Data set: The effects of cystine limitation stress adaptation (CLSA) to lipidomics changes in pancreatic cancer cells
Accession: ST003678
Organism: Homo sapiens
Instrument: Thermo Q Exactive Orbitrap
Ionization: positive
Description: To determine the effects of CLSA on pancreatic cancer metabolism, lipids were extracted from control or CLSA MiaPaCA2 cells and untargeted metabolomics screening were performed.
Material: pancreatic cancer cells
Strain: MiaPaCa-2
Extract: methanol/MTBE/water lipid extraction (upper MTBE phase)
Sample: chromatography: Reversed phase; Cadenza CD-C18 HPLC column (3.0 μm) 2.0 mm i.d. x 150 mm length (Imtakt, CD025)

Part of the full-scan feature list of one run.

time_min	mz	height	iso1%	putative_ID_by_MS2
29.71	1019.976	8.1e6	-
29.75	1002.940	1.7e7	78
29.75	866.853	1.3e7	54
29.75	950.947	9.3e6	73
29.79	946.916	2.6e7	63
29.79	1031.011	1.6e7	80
29.79	1016.996	8.8e6	71
29.82	1042.971	1.0e7	77
29.87	936.895	2.0e7	69
29.87	1004.994	1.7e7	70
29.87	976.925	1.6e7	64	C62H122NO6+
29.87	1020.989	1.4e7	72
29.87	990.979	7.2e6	77
29.91	1016.957	4.3e7	76
29.91	1101.052	2.5e7	81
29.91	920.901	2.1e7	66
29.91	1087.036	1.1e7	81
29.97	778.743	3.3e7	59
30.00	990.942	4.7e7	69
30.00	1075.036	3.6e7	81
30.00	1061.019	1.7e7	81
30.00	1032.987	7.7e6	70
30.00	862.837	7.5e6	62
30.05	752.728	3.7e7	55
30.05	369.351	2.0e7	32	C27H45+
30.05	836.822	1.7e7	59
30.05	822.806	7.8e6	46
30.10	974.948	6.7e6	78
30.14	1049.020	1.7e7	71
30.14	1035.001	7.6e6	68
30.18	964.926	2.2e7	68	C61H122NO6+
30.22	766.744	1.5e7	60
30.22	948.932	1.2e7	70
30.22	1033.026	1.1e7	75
30.22	1044.987	6.0e6	75
30.26	153.139	7.7e6	-	C9H17N2+
30.33	1018.972	1.1e7	75	C65H128NO6+
30.33	1103.068	8.4e6	75
30.37	806.775	8.0e6	66
30.44	780.759	5.5e7	60
30.44	369.351	2.4e7	28
30.44	864.853	2.0e7	64
30.44	850.837	9.5e6	67
30.59	794.775	9.6e6	55	C54H100NO2+
30.81	808.790	1.5e7	59
31.04	782.775	8.7e6	58
31.04	369.351	7.5e6	31	C27H45+
31.13	170.154	6.3e6	13
31.28	144.175	1.5e7	-	C9H22N+
